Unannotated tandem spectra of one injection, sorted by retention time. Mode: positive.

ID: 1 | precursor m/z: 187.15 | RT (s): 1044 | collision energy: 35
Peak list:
picco 146.06: 100
picco 58.19: 46
picco 59.22: 44
picco 114.95: 36
picco 143.11: 23
picco 125.08: 20
picco 97.13: 17
picco 163.95: 10
picco 129.07: 10
picco 60.25: 6
picco 169.10: 6
picco 88.18: 5

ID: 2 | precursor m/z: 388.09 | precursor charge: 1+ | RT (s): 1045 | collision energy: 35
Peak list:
picco 163.07: 100
picco 370.58: 89
picco 369.84: 18
picco 353.04: 14
picco 369.13: 6
picco 378.29: 4

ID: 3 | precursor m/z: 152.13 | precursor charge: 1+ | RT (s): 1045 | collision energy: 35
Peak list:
picco 135.07: 100

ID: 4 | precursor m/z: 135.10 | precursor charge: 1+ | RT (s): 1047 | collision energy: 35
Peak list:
picco 89.14: 100
picco 73.11: 59
picco 117.11: 58

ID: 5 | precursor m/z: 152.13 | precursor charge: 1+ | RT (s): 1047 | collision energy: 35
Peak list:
picco 135.07: 100

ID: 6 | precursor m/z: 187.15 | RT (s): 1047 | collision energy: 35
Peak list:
picco 145.95: 100
picco 114.97: 32
picco 125.07: 27
picco 142.97: 24
picco 58.20: 23
picco 59.20: 19
picco 97.03: 17
picco 163.88: 9
picco 129.05: 9
picco 169.05: 6
picco 60.21: 4
picco 157.80: 4

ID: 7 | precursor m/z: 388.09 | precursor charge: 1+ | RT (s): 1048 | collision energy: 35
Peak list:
picco 163.04: 100
picco 370.54: 98
picco 369.66: 18
picco 353.12: 13
picco 368.84: 6
picco 352.50: 3

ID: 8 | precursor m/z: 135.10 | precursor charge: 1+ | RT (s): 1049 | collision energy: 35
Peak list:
picco 89.11: 100
picco 73.16: 54
picco 117.07: 51

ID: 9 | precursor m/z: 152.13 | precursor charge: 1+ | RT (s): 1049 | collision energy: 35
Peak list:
picco 135.15: 100

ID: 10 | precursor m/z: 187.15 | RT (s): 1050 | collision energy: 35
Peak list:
picco 145.96: 100
picco 114.95: 32
picco 125.09: 27
picco 143.14: 21
picco 97.08: 18
picco 59.19: 15
picco 58.18: 15
picco 164.00: 9
picco 128.97: 8
picco 169.06: 8
picco 142.45: 6
picco 60.17: 3
picco 88.17: 3

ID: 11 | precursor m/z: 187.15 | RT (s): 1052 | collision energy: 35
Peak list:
picco 145.99: 100
picco 115.03: 33
picco 124.98: 26
picco 143.10: 22
picco 97.04: 19
picco 58.24: 12
picco 59.17: 10
picco 164.02: 10
picco 129.08: 10
picco 169.18: 8
picco 88.17: 3

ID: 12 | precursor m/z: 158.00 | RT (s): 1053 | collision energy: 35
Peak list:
picco 117.02: 100
picco 107.10: 29

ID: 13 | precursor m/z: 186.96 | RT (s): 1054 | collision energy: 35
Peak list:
picco 145.95: 100
picco 115.01: 29
picco 125.04: 24
picco 143.09: 20
picco 97.01: 15
picco 163.88: 9
picco 128.99: 8
picco 58.15: 7
picco 59.17: 7
picco 169.02: 6
picco 142.28: 4

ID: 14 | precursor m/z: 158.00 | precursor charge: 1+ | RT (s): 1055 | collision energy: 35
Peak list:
picco 117.05: 100
picco 107.02: 27

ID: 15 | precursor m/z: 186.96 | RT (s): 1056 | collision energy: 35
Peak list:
picco 145.97: 100
picco 115.12: 31
picco 124.99: 25
picco 142.93: 22
picco 97.03: 19
picco 129.02: 10
picco 163.89: 9
picco 58.22: 7
picco 59.22: 6
picco 169.05: 6
picco 88.22: 3

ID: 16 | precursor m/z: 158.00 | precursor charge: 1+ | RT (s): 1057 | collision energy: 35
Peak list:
picco 117.02: 100
picco 107.05: 30

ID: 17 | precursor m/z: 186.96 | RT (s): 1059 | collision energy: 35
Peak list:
picco 145.97: 100
picco 115.04: 31
picco 124.99: 25
picco 142.94: 23
picco 97.01: 17
picco 164.00: 10
picco 129.00: 9
picco 169.13: 7
picco 58.23: 5
picco 59.20: 5
picco 88.21: 3

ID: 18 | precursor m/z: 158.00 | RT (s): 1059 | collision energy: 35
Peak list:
picco 117.01: 100
picco 107.01: 30

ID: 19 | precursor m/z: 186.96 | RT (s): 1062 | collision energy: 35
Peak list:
picco 145.94: 100
picco 115.00: 31
picco 124.98: 25
picco 142.98: 24
picco 97.04: 16
picco 129.02: 10
picco 163.97: 9
picco 169.19: 5
picco 58.18: 4
picco 59.20: 4
picco 88.10: 3

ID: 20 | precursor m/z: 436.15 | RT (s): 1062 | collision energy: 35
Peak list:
picco 418.80: 100
picco 383.07: 21
picco 195.08: 17
picco 418.06: 12
picco 391.03: 8
picco 213.17: 4
picco 417.30: 4
picco 365.10: 3

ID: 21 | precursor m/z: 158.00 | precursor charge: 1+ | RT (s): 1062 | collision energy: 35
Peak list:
picco 117.00: 100
picco 107.02: 26

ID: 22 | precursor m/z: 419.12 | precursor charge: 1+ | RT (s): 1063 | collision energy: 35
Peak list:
picco 383.12: 100
picco 195.16: 77
picco 237.11: 42
picco 213.16: 36
picco 279.25: 34
picco 163.04: 18
picco 365.13: 18
picco 171.18: 11
picco 382.44: 11
picco 401.21: 11
picco 251.23: 9
picco 375.04: 8
picco 261.11: 7
picco 400.51: 4
picco 290.03: 4
picco 410.34: 3
picco 354.83: 3
picco 189.23: 3

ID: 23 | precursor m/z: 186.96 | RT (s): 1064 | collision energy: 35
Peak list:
picco 145.97: 100
picco 115.04: 28
picco 125.00: 23
picco 143.02: 19
picco 97.03: 17
picco 129.00: 9
picco 163.84: 8
picco 169.18: 7
picco 142.15: 5
picco 58.16: 5
picco 147.04: 5
picco 59.26: 4
picco 170.18: 4
picco 168.38: 4

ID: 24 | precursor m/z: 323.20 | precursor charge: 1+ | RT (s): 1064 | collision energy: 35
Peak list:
picco 114.15: 100

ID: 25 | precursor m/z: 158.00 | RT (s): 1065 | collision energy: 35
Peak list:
picco 117.02: 100
picco 107.07: 29

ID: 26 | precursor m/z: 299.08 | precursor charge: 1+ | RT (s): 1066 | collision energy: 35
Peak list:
picco 163.09: 100
picco 280.95: 5

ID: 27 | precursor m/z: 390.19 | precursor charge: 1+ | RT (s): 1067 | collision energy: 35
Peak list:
picco 261.18: 100
picco 249.07: 10
picco 132.14: 8
picco 266.01: 6
picco 230.97: 4
picco 244.21: 4

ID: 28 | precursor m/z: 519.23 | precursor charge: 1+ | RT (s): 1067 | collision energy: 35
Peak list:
picco 390.25: 100
picco 261.21: 62
picco 501.26: 5

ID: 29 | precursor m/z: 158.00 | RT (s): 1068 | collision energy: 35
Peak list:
picco 117.02: 100
picco 107.00: 24

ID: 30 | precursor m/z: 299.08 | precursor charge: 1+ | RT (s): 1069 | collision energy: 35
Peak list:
picco 163.07: 100

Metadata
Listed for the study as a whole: Physcomitrium patens, blank sample
Mass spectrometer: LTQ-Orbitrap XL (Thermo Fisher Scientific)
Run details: tissue: gametophore; organism: Physcomitrium patens; strain: Gransden
Study: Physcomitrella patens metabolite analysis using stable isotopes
